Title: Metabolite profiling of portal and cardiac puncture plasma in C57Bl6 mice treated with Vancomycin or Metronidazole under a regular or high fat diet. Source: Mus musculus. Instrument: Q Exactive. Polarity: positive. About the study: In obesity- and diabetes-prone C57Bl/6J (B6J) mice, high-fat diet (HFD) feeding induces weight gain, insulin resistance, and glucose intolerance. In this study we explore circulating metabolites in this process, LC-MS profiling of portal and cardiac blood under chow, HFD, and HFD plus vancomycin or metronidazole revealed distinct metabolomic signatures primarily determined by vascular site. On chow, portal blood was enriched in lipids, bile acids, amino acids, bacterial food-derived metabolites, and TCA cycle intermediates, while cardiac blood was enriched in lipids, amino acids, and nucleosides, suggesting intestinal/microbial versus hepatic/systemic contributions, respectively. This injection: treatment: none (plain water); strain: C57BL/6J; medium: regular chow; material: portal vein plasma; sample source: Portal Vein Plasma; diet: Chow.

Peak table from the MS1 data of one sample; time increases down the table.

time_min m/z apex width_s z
7.79 144.981 2.5e5 4 -
7.80 376.205 2.6e5 4 -
7.80 626.278 5.9e5 4 1
7.80 181.961 3.3e5 4 -
7.80 106.049 2.0e6 1 -
7.80 146.117 2.0e5 3 -
7.81 423.272 1.9e5 4 -
7.81 118.086 1.1e6 5 1
7.81 246.168 1.0e6 5 1
7.81 128.106 4.3e5 5 -
7.81 610.304 2.6e5 3 -
7.82 508.337 8.4e5 4 -
7.82 134.080 2.0e5 3 -
7.82 560.290 9.2e5 3 1
7.82 150.013 2.0e5 5 -
7.83 602.279 7.9e5 6 1
7.83 165.987 5.2e5 4 -
7.83 510.389 3.2e5 4 1
7.83 88.039 2.4e5 4 -
7.83 130.082 2.3e5 4 -
7.83 465.283 5.4e5 5 -
7.83 497.378 5.4e5 4 -
7.83 509.341 2.0e5 4 -
7.83 538.297 2.0e5 2 -
7.84 478.327 4.4e5 3 -
7.84 124.082 7.9e5 4 -
7.84 465.784 3.8e5 3 -
7.84 599.435 2.3e5 4 -
7.84 544.324 2.1e5 2 -
7.85 86.096 1.1e6 5 -
7.85 479.331 2.5e5 2 -
7.85 391.281 2.2e5 22 -
7.86 765.980 2.4e5 2 2
7.86 777.980 2.3e5 2 2
7.86 116.106 2.2e5 2 -
7.87 540.362 4.8e5 3 1
7.87 245.148 1.9e5 4 -
7.87 586.305 6.1e5 7 1
7.88 556.276 2.2e5 5 -
7.88 120.101 1.5e6 3 1
7.88 508.373 6.5e5 4 1
7.88 580.240 3.1e5 4 1
7.89 84.911 9.9e5 1 -
7.89 90.054 7.7e5 1 -
7.89 90.976 3.9e5 7 -
7.90 86.908 4.6e5 2 -
7.91 482.321 2.3e6 4 1
7.91 86.908 5.2e5 3 -
7.92 146.980 2.2e5 27 -
7.92 189.051 2.1e5 16 -
7.92 532.277 2.1e6 4 1
7.92 516.303 1.1e6 4 1
7.92 520.277 7.3e5 3 1
7.92 584.330 2.0e5 5 1
7.93 504.303 4.9e5 3 1
7.93 171.185 7.2e5 10 -
7.93 492.213 2.5e5 3 1
7.94 645.320 2.0e5 3 1
7.94 627.330 2.0e5 3 1
7.94 386.023 2.0e5 6 1
7.95 149.992 1.8e6 4 -
7.95 165.966 8.6e5 3 1
7.95 629.346 4.9e5 4 1
7.95 329.007 4.1e5 3 1
7.95 562.323 2.2e5 5 1
7.95 155.081 2.2e5 4 1
7.95 520.314 1.1e6 3 1
7.95 356.075 1.0e6 3 1
7.95 91.058 9.5e5 3 1
7.95 313.033 5.4e5 3 1
7.95 261.021 2.6e5 3 -
7.95 758.562 2.3e5 11 -
7.95 546.351 1.9e5 4 1
7.96 482.358 2.9e6 3 1
7.96 202.118 1.8e6 6 1
7.96 504.340 1.1e6 3 1
7.96 370.050 4.5e5 5 1
7.96 138.054 4.3e5 1 -
7.96 245.047 4.2e5 3 1
7.96 615.367 3.3e5 2 1
7.96 469.309 5.2e5 4 -
7.97 490.288 9.7e5 3 1
7.97 601.316 2.0e5 2 1
7.97 506.262 1.1e6 3 1
7.97 550.288 3.7e5 3 1
7.98 468.306 2.0e6 4 -
7.98 512.332 7.1e5 3 1
7.98 534.313 2.9e5 3 1
7.99 131.117 4.9e5 3 1
7.99 355.279 1.4e6 4 1
7.99 102.127 1.1e6 4 -
7.99 132.065 1.0e6 1 -
7.99 118.060 2.1e5 3 -
8.00 487.296 4.5e5 4 2
8.00 474.288 2.7e5 11 -
8.00 138.054 3.1e6 4 1
8.01 160.036 3.0e5 3 1
8.01 176.010 5.8e5 3 1
8.02 114.091 2.1e6 3 1
8.02 304.173 5.3e5 4 1
8.02 106.086 3.2e5 4 -
8.02 171.185 7.3e5 2 -
8.02 134.117 3.2e5 3 1
8.03 102.127 1.1e6 1 -
8.03 130.086 3.3e5 2 -
8.04 143.117 1.7e6 3 1
8.04 126.091 1.1e6 2 1
8.04 143.154 5.0e5 33 1
8.04 81.017 4.2e5 14 -
8.04 233.677 2.6e5 3 -
8.04 115.122 2.0e5 26 -
8.04 100.111 2.5e5 34 -
8.05 334.258 7.4e5 3 1
8.05 254.135 6.0e5 3 1
8.05 270.108 5.6e5 3 1
8.05 139.122 3.4e5 17 -
8.05 173.077 3.0e5 14 -
8.05 217.103 2.1e5 9 -
8.05 134.044 5.1e5 7 -
8.05 429.243 2.2e5 5 1
8.06 171.185 7.4e5 5 -
8.06 204.675 3.3e5 3 2
8.06 167.633 2.2e5 3 -
8.06 102.127 1.1e6 3 -
8.07 264.125 2.4e5 3 1
8.07 418.294 2.2e5 3 2
8.08 354.137 3.8e5 4 1
8.08 540.363 2.7e5 4 1
8.08 177.024 5.6e5 3 1
8.08 171.016 5.3e5 2 -
8.08 87.055 2.6e5 4 -
8.08 562.344 2.4e5 3 1
8.08 208.971 2.0e5 3 -
8.08 535.296 2.0e5 4 -
8.09 155.042 1.0e6 3 1
8.09 192.998 4.4e5 3 -
8.09 578.318 2.4e5 3 1
8.09 625.332 2.3e5 3 2
8.09 636.323 2.2e5 2 2
8.09 157.096 1.9e5 4 -
8.09 120.003 7.5e5 3 -
8.09 647.314 3.1e5 3 2
8.09 135.976 2.6e5 4 -
8.09 346.007 9.3e5 6 -
8.09 427.300 4.5e5 5 2
8.09 152.067 2.2e5 2 -
8.11 76.075 3.1e6 1 -
8.12 348.745 2.2e5 4 -
8.12 345.137 2.0e6 3 1
8.13 496.301 5.7e5 9 2
8.13 239.147 2.2e5 21 -
8.14 102.127 1.0e6 4 -
8.14 110.026 7.4e5 1 -
8.14 171.185 7.4e5 148 -
8.14 169.057 1.1e6 1 -
8.16 116.070 1.3e6 1 -
8.16 77.079 6.4e5 2 1
8.16 509.309 3.2e5 4 2
8.16 110.026 9.9e5 3 -
8.17 84.044 1.3e6 1 -
8.17 147.069 6.9e5 2 -
8.19 222.987 3.4e5 5 -
8.19 207.013 1.4e6 5 1
8.19 488.164 1.1e6 3 1
8.19 102.127 9.5e5 21 -
8.19 244.585 7.4e5 3 2
8.19 127.049 4.0e5 3 -
8.19 272.206 4.0e5 6 -
8.19 265.099 2.1e5 3 2
8.20 167.021 1.9e6 3 1
8.20 101.070 1.4e6 4 1
8.20 168.005 5.2e5 4 -
8.20 359.089 4.9e5 5 -
8.20 191.039 2.5e6 5 1
8.20 84.044 2.2e6 2 -
8.20 148.073 1.2e6 3 -
8.20 315.125 8.2e5 4 1
8.20 219.096 5.2e5 4 -
8.20 337.107 4.9e5 4 -
8.20 116.065 4.3e5 2 -
8.20 526.120 3.3e5 5 -
8.21 290.158 2.3e6 3 1
8.21 70.065 2.1e6 1 -
8.21 171.075 7.1e5 3 -
8.21 170.055 3.6e5 4 -
8.21 527.140 2.6e5 5 -
8.21 186.029 2.2e5 3 -
8.21 536.332 2.9e5 3 1
8.21 161.091 8.3e5 3 1
8.21 203.138 5.6e5 4 -
8.21 183.073 3.0e5 4 -
8.21 375.062 2.6e5 4 -
8.21 124.086 2.4e5 9 -
8.21 199.047 2.4e5 3 -
8.21 269.693 2.0e5 3 -
8.22 132.101 7.8e5 4 -
8.23 171.148 9.3e5 19 -
8.23 70.065 2.9e6 2 1
8.23 117.067 3.3e5 3 -
8.24 512.332 3.0e6 4 1
